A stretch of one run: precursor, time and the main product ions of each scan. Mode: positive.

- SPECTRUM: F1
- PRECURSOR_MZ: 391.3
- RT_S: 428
Ion m/z|norm. int.
71.2|1183
91.7|1796
121.0|1306
125.1|2163
130.0|2081
138.1|1919
149.0|10000
150.8|1510
178.9|2041
189.0|2081
209.0|1428
219.6|2367
225.0|1755
226.0|1959
237.2|1877
256.9|1266
279.2|2081
296.3|2041
299.3|2000
331.2|1346
389.3|1592
391.2|1266

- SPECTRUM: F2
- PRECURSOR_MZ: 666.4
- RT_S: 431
Ion m/z|norm. int.
123.1|1970
125.0|1896
132.4|1672
135.1|1672
138.3|1561
184.1|10000
185.1|1934
237.1|1747
267.1|1561
279.2|1896
293.2|1599
311.3|1896
313.6|1636
324.9|1710
328.8|1636
371.1|1636
401.2|1672
458.8|1970
461.3|1710
469.9|1747
470.8|1747
612.9|1821

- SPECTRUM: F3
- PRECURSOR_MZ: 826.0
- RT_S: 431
Ion m/z|norm. int.
135.0|4167
163.2|4536
170.0|3518
229.9|3889
245.9|5093
246.9|3611
263.9|3889
263.9|3982
298.9|4907
317.1|4629
340.9|3611
421.0|4722
450.9|3982
505.6|4260
575.1|3889
581.9|4167
639.9|4260
683.3|4907
750.7|4167
803.4|3704
826.0|10000
826.1|3889

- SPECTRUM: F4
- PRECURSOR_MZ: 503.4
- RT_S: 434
Ion m/z|norm. int.
136.1|1987
137.1|3044
142.1|3167
151.1|2236
177.2|3167
179.0|2856
220.1|2981
224.9|2236
256.9|3105
270.9|2546
307.1|2981
324.6|2422
397.5|2610
420.8|2050
422.8|2546
445.1|2422
447.2|2546
500.3|2112
501.3|2361
503.3|2422
503.4|10000
503.4|3416

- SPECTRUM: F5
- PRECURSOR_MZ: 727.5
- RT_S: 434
Ion m/z|norm. int.
56.7|2590
135.0|3252
195.1|2229
210.9|2710
215.1|2952
224.1|2469
243.1|2350
245.1|2289
287.1|2289
329.2|2590
335.1|2529
335.2|2350
337.2|2891
340.9|2891
413.3|2350
450.2|2832
457.1|2229
547.0|2651
652.4|3193
713.9|2529
724.0|2529
727.5|10000

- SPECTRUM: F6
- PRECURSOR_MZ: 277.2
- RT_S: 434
Ion m/z|norm. int.
121.1|1400
123.0|2000
124.0|4099
134.9|3999
136.7|1300
145.5|1000
149.0|10000
150.0|4099
151.9|2900
170.0|3301
170.0|3899
172.0|4700
180.0|4199
201.2|1400
201.9|4299
202.0|3301
212.0|3999
212.9|6699
214.0|4500
234.9|4299
241.2|2800
254.1|2600

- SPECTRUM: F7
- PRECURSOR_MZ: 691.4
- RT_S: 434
Ion m/z|norm. int.
74.1|4475
112.9|3904
139.1|5239
165.1|4951
271.2|3523
287.8|3809
296.1|4094
301.1|5142
368.8|3713
394.9|3809
413.3|10000
415.3|4094
415.3|3809
456.8|5239
491.3|3999
502.8|5713
513.3|3713
557.3|4380
588.4|4761
672.8|4380
689.5|4761
691.5|5049

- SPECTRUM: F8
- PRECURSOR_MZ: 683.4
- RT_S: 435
Ion m/z|norm. int.
123.6|1699
139.0|1660
175.1|1858
182.9|1740
189.0|1542
215.1|2372
226.9|1779
257.1|1699
291.1|1581
292.9|1699
309.1|1660
322.2|1581
323.3|1581
359.2|1858
362.2|1976
439.8|1542
459.9|1976
540.4|1858
563.6|1621
621.4|1937
641.9|1897
683.4|10000

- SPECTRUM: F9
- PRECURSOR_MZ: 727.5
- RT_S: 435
Ion m/z|norm. int.
50.4|4312
96.9|4678
159.0|3762
199.1|3579
226.9|4036
243.1|4863
261.2|3762
312.9|4404
316.9|5781
318.2|3579
319.0|3669
354.5|3669
412.9|4771
413.3|3669
457.2|4312
578.4|4954
592.4|4036
669.7|3945
685.5|3945
703.2|4221
727.5|10000
727.6|3579

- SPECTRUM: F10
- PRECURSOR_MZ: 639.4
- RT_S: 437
Ion m/z|norm. int.
110.3|1666
184.1|1737
200.1|2092
227.1|1915
279.7|1489
288.1|1631
320.9|1595
330.9|1702
333.2|1525
335.1|1595
342.9|1560
344.5|1560
347.2|1525
375.3|1595
387.2|2305
412.8|1737
494.8|1525
598.7|2057
637.8|1844
639.2|1702
639.4|10000
639.5|2411

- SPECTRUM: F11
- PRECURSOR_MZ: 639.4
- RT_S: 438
Ion m/z|norm. int.
59.1|4033
74.1|3782
142.1|4370
166.1|4119
176.9|3025
199.1|3445
257.5|3110
305.2|3025
305.2|3110
323.9|3110
324.9|4370
331.1|4119
331.2|4285
344.8|3696
385.2|3025
428.9|3782
541.4|3276
617.4|3782
636.5|3445
637.9|4453
639.3|3613
639.4|10000

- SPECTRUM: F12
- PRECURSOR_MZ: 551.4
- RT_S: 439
Ion m/z|norm. int.
71.5|2903
112.1|2527
126.3|2151
142.1|2151
171.1|3601
185.8|2205
199.1|2205
214.0|2258
215.1|2366
223.1|2634
263.6|3279
279.2|2258
298.3|3333
325.2|2688
357.1|2419
430.0|2312
436.1|2419
465.3|3765
504.3|2527
549.3|2205
551.4|10000
551.6|2151

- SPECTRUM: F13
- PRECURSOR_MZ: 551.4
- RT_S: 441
Ion m/z|norm. int.
99.8|3315
116.0|2717
162.9|2610
171.1|2283
191.1|2610
199.1|2935
200.1|2445
226.9|2336
230.9|2827
234.3|2283
250.1|2228
250.2|2228
298.4|2771
306.2|2554
417.3|2935
422.3|2554
428.9|2391
464.4|2935
547.5|2283
548.4|2554
548.6|2935
551.4|10000

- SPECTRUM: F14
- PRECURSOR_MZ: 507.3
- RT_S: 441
Ion m/z|norm. int.
127.0|1571
139.8|1500
142.1|1929
150.8|1750
171.1|2000
200.3|1857
201.1|1500
233.1|1678
243.1|1929
290.7|1714
302.9|1964
334.2|1536
361.2|1571
381.2|2500
421.2|1857
429.3|1857
484.5|1571
503.3|1571
505.3|2036
507.3|10000
507.4|1750
507.5|1643

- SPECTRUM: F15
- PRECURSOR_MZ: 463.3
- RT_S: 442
Ion m/z|norm. int.
101.0|1283
112.0|1045
127.0|1164
137.1|998
147.1|1093
156.1|1449
163.0|1235
199.1|1781
201.1|1021
217.1|1164
222.9|1069
232.0|1140
275.1|1140
278.1|950
337.2|1164
338.2|1235
339.2|974
362.6|1188
377.2|2303
394.8|1021
406.7|1212
463.3|10000

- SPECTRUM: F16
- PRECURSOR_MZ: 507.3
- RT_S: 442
Ion m/z|norm. int.
74.3|1937
111.0|3247
137.1|2408
154.1|2671
171.1|2617
209.1|2198
235.1|1990
237.3|2303
249.2|2512
280.5|2198
282.1|3665
307.2|2198
311.1|2512
319.2|2042
329.9|2617
342.9|2671
357.2|2198
420.2|2461
421.2|2566
421.2|2146
505.3|3560
507.3|10000

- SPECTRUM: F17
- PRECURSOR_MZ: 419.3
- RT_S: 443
Ion m/z|norm. int.
78.3|1377
93.4|2428
93.8|1449
119.1|1340
142.1|1377
170.9|1775
193.1|1414
211.1|1414
269.1|1268
281.2|1377
308.9|1414
325.2|1414
333.2|1486
337.0|1486
338.2|2065
359.2|1377
361.2|1522
416.3|1449
417.2|1558
417.3|1377
419.3|10000
419.3|1377

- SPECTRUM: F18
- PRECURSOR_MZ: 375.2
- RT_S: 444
Ion m/z|norm. int.
140.1|5464
172.0|3093
173.1|5464
174.1|4741
193.1|3918
229.2|4226
244.5|515
292.9|4536
323.2|4331
325.1|2886
368.0|1959
371.8|2886
373.2|2991
375.2|10000

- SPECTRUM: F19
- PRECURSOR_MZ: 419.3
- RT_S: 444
Ion m/z|norm. int.
68.7|1896
95.3|1991
122.1|1422
171.1|2465
174.1|2275
205.7|2228
212.3|2654
229.0|1991
233.1|1422
293.1|1470
294.2|1564
333.2|995
363.3|1801
371.0|1516
373.2|2654
376.2|1611
386.5|2085
412.3|1564
413.6|1564
417.3|1659
419.2|2465
419.3|10000

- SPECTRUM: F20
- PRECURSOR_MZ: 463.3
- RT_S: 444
Ion m/z|norm. int.
51.3|1255
124.5|1012
137.1|1863
179.0|1660
194.2|1377
195.1|1295
213.9|1458
234.5|1660
240.9|1903
283.0|1620
285.0|1053
293.9|1417
329.4|1215
336.1|1295
337.2|1255
374.9|1377
402.2|1012
419.3|1700
436.2|1012
461.3|1578
463.3|10000
463.4|1133

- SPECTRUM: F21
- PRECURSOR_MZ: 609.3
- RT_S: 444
Ion m/z|norm. int.
94.6|1903
119.0|1493
135.1|1903
163.1|1194
197.1|1268
201.2|1194
204.0|1194
206.7|1194
227.0|1680
229.0|1455
272.1|1680
307.2|1455
323.1|1455
363.9|2090
431.3|1381
434.8|1754
435.0|1455
481.3|1604
489.3|1829
523.8|1567
574.3|1343
609.3|10000

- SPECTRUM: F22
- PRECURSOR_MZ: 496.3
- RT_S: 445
Ion m/z|norm. int.
91.0|2275
153.1|1693
159.0|1693
184.1|2328
213.2|1904
235.1|2380
271.1|1428
272.8|1693
354.8|1904
372.3|3440
394.8|2646
402.8|2275
409.3|2275
422.8|2063
424.8|2010
434.1|2117
435.3|1852
445.3|1746
449.3|1746
466.8|2063
493.3|1746
496.3|10000

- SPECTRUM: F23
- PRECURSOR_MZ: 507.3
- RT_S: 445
Ion m/z|norm. int.
108.8|3809
135.1|2856
178.1|3062
191.1|3674
276.8|3062
277.0|2925
307.8|3333
342.9|2313
347.1|2722
359.3|3198
371.1|2313
376.2|3062
376.3|2245
383.9|2449
391.4|2313
421.2|3130
422.2|2654
465.2|3198
484.8|2380
504.8|2585
505.3|5239
507.3|10000

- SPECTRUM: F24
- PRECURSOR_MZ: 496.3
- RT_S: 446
Ion m/z|norm. int.
46.2|4614
155.1|3845
159.0|3516
161.1|4395
220.9|6265
226.9|6152
235.0|4724
235.2|3186
275.4|2747
292.9|4395
295.2|3186
304.2|4504
306.1|4834
321.2|3845
363.9|3625
371.2|2747
375.2|3735
381.3|2856
448.8|3516
466.3|4504
494.3|3955
496.3|10000

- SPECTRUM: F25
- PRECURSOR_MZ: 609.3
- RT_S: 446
Ion m/z|norm. int.
61.0|3831
62.3|4207
77.8|3645
177.2|4207
221.2|3738
224.9|3364
249.1|4392
271.1|4019
275.1|4766
292.9|3552
293.1|4392
305.3|4207
334.8|3364
365.2|4485
446.8|3271
494.3|3271
528.5|3552
576.4|3364
593.1|4673
606.7|4207
607.4|3645
609.3|10000

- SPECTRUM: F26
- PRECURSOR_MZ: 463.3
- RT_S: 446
Ion m/z|norm. int.
108.1|2522
224.8|3865
235.1|2856
237.1|3865
267.2|2101
280.9|2688
300.1|3193
329.2|2522
333.2|2354
336.9|3193
337.2|3782
352.2|2688
367.2|3445
374.3|2437
375.2|2354
396.4|3362
405.3|2773
425.4|3530
460.3|2773
463.1|2101
463.2|3193
463.3|10000

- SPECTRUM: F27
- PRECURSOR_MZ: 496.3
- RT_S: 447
Ion m/z|norm. int.
118.1|3125
141.9|3047
155.1|3595
159.0|9454
160.1|3282
163.0|2735
165.1|3360
169.1|3517
185.1|2812
194.6|4610
219.1|3204
226.9|3360
291.3|3674
311.2|2657
322.9|3125
357.2|2579
362.9|3282
397.2|3047
433.3|3047
493.3|2657
493.4|2657
496.3|10000

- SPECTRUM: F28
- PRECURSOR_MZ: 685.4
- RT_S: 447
Ion m/z|norm. int.
135.0|9331
155.0|7998
193.1|6167
207.1|9668
225.1|8501
249.1|7832
273.2|5835
297.3|7666
347.3|10000
373.2|6499
376.4|7832
440.8|7002
471.5|7666
481.1|6167
573.7|6001
630.4|6831
648.8|6333
657.1|7334
683.4|8169
683.6|6831
685.4|6831
685.6|6333

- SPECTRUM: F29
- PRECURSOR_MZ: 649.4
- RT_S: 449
Ion m/z|norm. int.
100.3|6631
104.7|5308
139.4|5713
156.7|5205
160.1|4592
207.1|5508
221.1|4592
289.1|5508
292.2|5918
308.9|5000
313.5|5508
378.4|5308
381.4|4387
398.9|5308
516.4|5103
535.4|5000
560.8|4795
616.9|5308
647.4|4387
647.9|5205
649.3|4695
649.4|10000

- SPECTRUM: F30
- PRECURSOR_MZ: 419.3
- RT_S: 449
Ion m/z|norm. int.
72.1|9800
88.3|8198
101.1|8198
129.0|7202
147.0|9600
166.2|1000
222.9|7598
280.2|6401
284.6|1000
295.2|7998
320.2|5400
347.3|7002
359.2|7998
361.3|4600
392.3|9199
394.3|7002
415.2|3201
419.3|9399
419.3|10000

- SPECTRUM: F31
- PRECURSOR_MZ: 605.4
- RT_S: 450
Ion m/z|norm. int.
137.1|2155
184.1|2542
225.1|2761
225.1|2321
231.2|2155
263.1|1989
272.0|2487
277.1|2321
323.2|2487
335.2|2266
354.4|1824
363.3|1824
420.8|1934
421.3|2598
437.8|2100
472.3|2045
559.3|2266
569.4|2209
602.5|2430
605.2|2045
605.3|2045
605.4|10000

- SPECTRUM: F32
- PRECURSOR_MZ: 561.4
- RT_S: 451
Ion m/z|norm. int.
53.1|3167
104.3|3105
120.2|3604
175.9|3230
201.2|2671
262.9|3291
273.1|2299
288.9|2484
291.2|2920
314.9|2610
324.9|2795
348.3|2671
426.8|2856
467.3|2795
495.3|2732
504.3|2856
516.8|2361
525.3|2732
525.8|2484
543.4|2361
558.3|3105
561.4|10000

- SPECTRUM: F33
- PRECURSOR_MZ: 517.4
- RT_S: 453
Ion m/z|norm. int.
135.1|2303
149.1|2354
193.1|2402
205.2|1912
206.8|1912
240.9|1960
249.2|2500
259.1|2598
277.1|2255
317.2|2354
361.2|2108
362.9|2108
364.0|2108
373.2|2255
380.2|2206
403.3|2157
406.9|1960
462.3|1960
477.3|1863
486.2|2009
495.9|2009
517.4|10000

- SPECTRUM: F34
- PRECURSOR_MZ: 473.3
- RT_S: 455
Ion m/z|norm. int.
108.0|1575
130.0|984
157.2|1378
159.0|1771
174.0|1693
247.2|1456
255.1|1102
275.1|1339
293.1|1339
337.9|1260
369.1|1181
370.6|1221
390.3|1221
399.2|1771
415.2|1536
420.4|1890
431.2|1812
446.3|2284
457.3|1181
471.3|2323
473.2|1456
473.3|10000

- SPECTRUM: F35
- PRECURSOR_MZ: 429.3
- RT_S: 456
Ion m/z|norm. int.
91.0|3218
92.9|2356
141.6|920
147.7|1322
159.0|4312
173.4|1781
203.4|1954
236.9|1437
240.2|1666
246.9|2299
248.7|920
261.1|2529
268.9|1724
303.1|1666
313.2|1781
319.2|2759
331.2|1897
359.2|1840
391.3|1494
429.3|1897
429.3|10000
429.4|3794

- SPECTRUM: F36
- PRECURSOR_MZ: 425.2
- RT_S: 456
Ion m/z|norm. int.
90.3|7798
154.3|5801
191.1|9199
222.2|7998
224.9|7598
237.0|5200
266.9|6802
284.9|7002
315.2|9800
347.1|8198
389.2|5801
425.3|10000

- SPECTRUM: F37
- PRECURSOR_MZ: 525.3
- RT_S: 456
Ion m/z|norm. int.
84.8|3188
179.1|3794
193.1|3447
227.0|3706
240.2|3103
275.2|3188
295.3|2413
303.2|3103
305.2|4482
313.3|3794
321.2|3103
346.9|3447
363.9|3879
382.8|3103
391.3|3794
406.8|2500
412.8|3362
423.2|3276
471.4|4397
518.3|3447
522.6|4224
525.4|10000

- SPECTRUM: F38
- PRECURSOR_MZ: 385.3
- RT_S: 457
Ion m/z|norm. int.
53.8|2007
109.7|753
109.9|466
121.1|1003
185.0|1613
249.2|1326
284.9|1290
320.2|1219
326.3|1111
326.8|1326
357.2|825
378.0|789
382.0|717
385.3|10000
385.4|1219

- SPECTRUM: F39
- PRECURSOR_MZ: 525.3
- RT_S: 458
Ion m/z|norm. int.
104.1|2576
110.1|1528
135.0|1965
161.0|1484
167.0|1484
189.1|1484
207.1|1747
211.1|1616
216.6|1484
269.1|1616
279.2|1484
323.9|1572
402.9|2969
432.3|1921
481.9|1659
522.3|1616
523.3|1791
523.3|1747
523.6|1616
525.2|2358
525.3|1572
525.3|10000

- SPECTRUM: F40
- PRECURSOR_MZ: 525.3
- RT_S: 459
Ion m/z|norm. int.
103.9|1531
121.1|2393
133.0|1722
225.0|2727
249.9|2440
319.2|1962
321.0|1675
329.2|1531
335.2|1578
363.8|1818
369.2|1675
371.2|1578
414.3|1627
419.2|2393
419.3|1866
429.3|1866
436.3|1770
470.9|1675
509.5|1722
523.3|1722
525.3|10000
525.4|1531

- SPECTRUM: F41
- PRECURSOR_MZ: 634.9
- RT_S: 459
Ion m/z|norm. int.
81.5|4087
91.0|5269
135.1|4087
156.1|5483
159.0|9893
207.0|4517
227.0|10000
240.1|4087
295.9|4839
297.2|7529
298.2|6343
313.0|4194
340.2|3979
357.2|4087
362.9|4194
379.2|4302
416.2|4194
434.9|4302
493.3|4087
498.8|4946
573.4|4194
577.4|4731

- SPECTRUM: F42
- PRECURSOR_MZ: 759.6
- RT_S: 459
Ion m/z|norm. int.
129.1|2571
157.1|2742
159.0|3713
182.1|2971
221.1|2742
223.2|2457
227.0|4971
266.6|2571
277.1|2629
345.2|2800
352.2|2515
391.3|10000
392.3|3657
417.4|2515
418.9|2457
475.0|2571
505.3|2515
738.5|3372
755.0|3201
757.5|3201
758.0|2856
760.0|4058

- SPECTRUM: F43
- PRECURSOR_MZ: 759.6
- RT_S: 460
Ion m/z|norm. int.
55.2|2107
124.1|1611
167.1|1942
174.0|1942
177.5|2356
200.7|1942
280.2|1653
291.2|1736
351.2|1736
391.3|10000
392.3|3926
393.3|1901
432.3|2107
470.3|1777
489.2|2025
554.5|1736
604.5|2190
689.4|1984
743.4|1736
755.7|2107
759.4|1736
759.5|1942

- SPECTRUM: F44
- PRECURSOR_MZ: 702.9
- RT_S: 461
Ion m/z|norm. int.
124.1|3821
159.0|10000
160.0|3333
161.0|3577
185.1|3252
224.9|4309
226.8|3252
226.9|8047
228.0|3416
240.9|3577
261.1|3660
293.2|3333
314.9|3740
315.1|3984
319.2|3333
331.2|3660
357.2|4714
358.1|3984
524.6|4553
573.5|3740
579.4|4146
700.0|3496

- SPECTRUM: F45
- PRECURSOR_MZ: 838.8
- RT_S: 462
Ion m/z|norm. int.
157.2|1948
159.0|2461
227.0|10000
229.0|2666
235.2|2256
259.1|2615
260.0|2307
287.0|2153
294.0|2153
307.0|2358
321.1|2512
362.9|2051
377.2|2871
394.8|2051
416.9|2410
431.0|2153
456.2|2205
471.3|2871
534.3|2922
794.1|3025
836.9|2358
838.6|2051

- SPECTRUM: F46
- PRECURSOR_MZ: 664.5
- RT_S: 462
Ion m/z|norm. int.
139.1|7668
155.1|8668
191.1|10000
199.1|7668
207.1|8501
226.9|8002
257.0|9167
266.9|6836
271.1|7335
289.1|7668
300.8|7835
313.2|7169
357.2|6836
393.2|7668
439.9|9334
461.2|8335
495.3|7502
502.1|7002
555.3|9500
594.6|7335
601.8|8335
634.9|7002

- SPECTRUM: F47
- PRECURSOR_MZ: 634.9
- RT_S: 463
Ion m/z|norm. int.
85.9|2751
109.1|3892
135.1|2686
159.0|10000
160.0|2954
184.1|4563
191.1|2886
227.0|9126
228.0|2617
229.0|2686
246.1|3691
263.1|6978
264.1|2820
361.1|3154
373.2|2886
395.2|3623
419.3|2820
488.8|2686
554.8|2954
573.4|2751
590.4|2954
632.4|4900

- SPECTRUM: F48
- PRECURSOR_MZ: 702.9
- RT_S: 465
Ion m/z|norm. int.
79.0|2067
125.1|1859
159.0|3264
171.6|1859
179.6|2107
215.6|3057
227.0|10000
233.0|2561
248.4|1901
251.0|2148
261.2|2231
277.2|1859
293.1|1818
293.2|1859
435.5|3057
488.4|1901
507.5|2231
665.4|2107
700.5|2067
700.9|2231
701.0|2852
702.8|2190

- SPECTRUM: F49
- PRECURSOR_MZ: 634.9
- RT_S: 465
Ion m/z|norm. int.
45.5|2217
89.9|2168
108.3|2512
123.0|2957
134.2|2413
159.0|4434
184.1|2512
227.0|10000
263.2|2413
296.9|2316
362.1|2512
375.1|2217
405.2|2808
435.3|2266
445.3|2168
575.4|2217
590.4|2316
612.4|2365
633.1|2168
634.5|2266
634.8|2266
634.9|2710

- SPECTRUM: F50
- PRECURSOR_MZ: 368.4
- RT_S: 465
Ion m/z|norm. int.
78.3|1736
147.0|1777
154.0|1447
169.0|1322
171.3|1281
179.0|1281
186.4|1364
209.3|1364
232.9|2231
236.1|909
253.3|1570
269.8|1488
300.1|2479
309.2|1570
320.1|1901
324.3|1281
325.3|2273
345.2|1198
352.3|1033
366.8|1116
368.4|10000
368.5|1116

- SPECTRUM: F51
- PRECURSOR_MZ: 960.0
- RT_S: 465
Ion m/z|norm. int.
221.9|4087
226.9|10000
288.9|5737
297.3|4175
301.2|3999
353.2|3826
378.9|3999
424.9|4521
431.3|3826
449.2|3740
465.3|4175
496.4|3740
530.8|4087
532.8|3826
555.8|3999
588.6|3652
593.0|4260
651.0|3652
685.4|3740
763.9|4087
774.7|3826
786.1|4260

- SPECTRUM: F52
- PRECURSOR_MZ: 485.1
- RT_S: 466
Ion m/z|norm. int.
68.3|6094
118.7|4844
161.1|7344
183.9|6094
189.0|5781
193.1|8281
200.1|5469
209.0|7188
221.1|6094
264.1|5625
275.1|7812
284.9|10000
291.3|6562
332.9|6250
351.3|5000
404.8|7812
447.3|5938
481.8|6875
483.4|5312
485.1|6250
485.3|5781
485.4|8594

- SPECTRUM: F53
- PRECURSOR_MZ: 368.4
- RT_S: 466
Ion m/z|norm. int.
61.8|1821
108.1|2045
116.1|1785
117.9|1561
139.5|1227
158.1|1412
199.4|1376
201.5|1487
217.0|1672
285.8|1190
290.7|1934
295.6|1636
301.2|1672
324.3|1190
362.6|1227
364.8|1376
366.2|1338
366.5|1152
368.4|10000
368.5|1821
368.5|1338
368.5|1896

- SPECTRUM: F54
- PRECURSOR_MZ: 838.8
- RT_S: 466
Ion m/z|norm. int.
47.7|2625
64.4|2079
159.0|2920
212.2|2573
227.0|10000
263.2|2278
268.8|2673
328.8|2278
362.9|3665
371.5|2377
399.3|2278
418.4|2228
425.1|2178
427.2|2476
435.2|2327
459.3|2079
481.2|2228
497.3|2673
500.9|2129
559.9|2625
580.5|2079
776.6|2178

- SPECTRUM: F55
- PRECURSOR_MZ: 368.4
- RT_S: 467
Ion m/z|norm. int.
87.6|321
104.3|1417
107.6|1069
150.2|749
160.1|909
161.1|936
167.0|722
172.1|989
177.0|1417
177.1|1123
198.6|1150
230.6|989
242.9|1177
264.9|1310
268.3|1123
302.9|775
309.2|1390
330.9|695
368.4|10000

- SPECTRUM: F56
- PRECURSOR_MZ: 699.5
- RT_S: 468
Ion m/z|norm. int.
159.0|4070
177.0|2312
203.0|2161
227.0|10000
228.0|2211
265.1|2412
287.1|2261
313.3|2261
336.2|2061
372.2|2462
427.4|2010
445.4|2462
468.9|2161
565.1|2211
576.4|2362
643.3|2864
662.4|2010
664.5|2664
697.6|2964
697.8|2211
699.5|2815
699.5|4421

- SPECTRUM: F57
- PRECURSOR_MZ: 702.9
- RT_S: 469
Ion m/z|norm. int.
75.5|2737
94.1|3135
94.7|2289
109.9|2289
123.2|3135
159.0|4924
184.1|2189
202.0|2239
227.0|10000
264.6|2339
357.2|2537
359.9|2189
362.9|3481
366.2|3035
372.2|2537
374.2|2438
422.8|2239
447.2|2289
475.3|2438
619.8|2289
627.4|2239
699.5|2637

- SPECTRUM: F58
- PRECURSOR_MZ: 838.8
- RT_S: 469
Ion m/z|norm. int.
52.6|1991
159.0|5366
162.9|1472
199.6|1818
224.1|1732
227.0|10000
241.1|1646
271.9|1688
294.9|1646
295.0|1904
362.9|3809
362.9|3074
362.9|4458
363.0|2467
430.9|2986
440.2|2251
448.5|1602
561.2|2338
665.5|1688
727.5|1948
808.0|1732
820.5|1646

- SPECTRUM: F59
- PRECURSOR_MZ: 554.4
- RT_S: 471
Ion m/z|norm. int.
86.9|2469
125.0|1399
148.5|1522
173.1|1934
184.1|2510
216.9|1687
278.1|1399
279.1|2346
298.4|1605
311.3|2305
313.2|1482
324.9|1729
395.2|1357
403.2|1399
489.2|1399
513.2|1440
516.4|1605
534.0|1852
551.6|2098
552.4|1729
554.1|1934
554.4|10000

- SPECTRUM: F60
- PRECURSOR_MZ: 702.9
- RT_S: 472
Ion m/z|norm. int.
84.7|2086
148.0|1691
159.0|10000
161.4|1691
227.0|6045
253.0|1726
285.9|1870
289.2|2374
319.2|1655
348.8|1835
363.0|1726
364.5|1907
385.2|1655
393.3|1979
405.3|1907
433.4|1798
499.2|1726
541.3|1763
651.4|1691
669.9|1726
700.0|2014
700.5|3093

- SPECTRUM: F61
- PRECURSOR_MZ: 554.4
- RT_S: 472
Ion m/z|norm. int.
90.6|1822
147.0|1865
161.1|2246
169.0|1737
203.0|1822
211.5|2500
222.9|1906
225.0|1483
229.9|1525
230.9|1568
273.2|1737
310.2|1779
374.3|1652
417.2|2373
437.4|1568
474.8|2373
525.3|1525
551.6|1779
551.8|2033
552.1|1525
552.4|2033
554.4|10000

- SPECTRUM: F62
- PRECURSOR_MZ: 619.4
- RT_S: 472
Ion m/z|norm. int.
47.1|4099
135.0|5098
160.0|4399
162.1|4299
222.9|4600
236.9|4500
263.1|5298
269.1|4500
280.2|4500
316.3|3999
317.2|4500
329.2|4099
370.9|4800
438.3|4500
487.4|4299
493.1|4600
503.3|3999
592.7|6699
605.9|5801
617.4|5000
619.4|5400
619.4|10000

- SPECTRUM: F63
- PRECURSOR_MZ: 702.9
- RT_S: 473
Ion m/z|norm. int.
150.1|2666
156.5|2717
157.7|2563
159.0|10000
205.1|2615
216.2|2717
227.0|8770
228.0|5127
241.1|2615
253.1|2563
335.2|3230
338.9|2974
347.3|2871
362.9|3025
371.2|3691
375.2|2666
387.3|2563
641.6|2974
679.4|3281
699.5|3845
699.6|3589
700.0|2922

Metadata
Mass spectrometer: maXis
Sample: run type: blank
Project: ICBG Stuffs Upload
Tags: proteomics
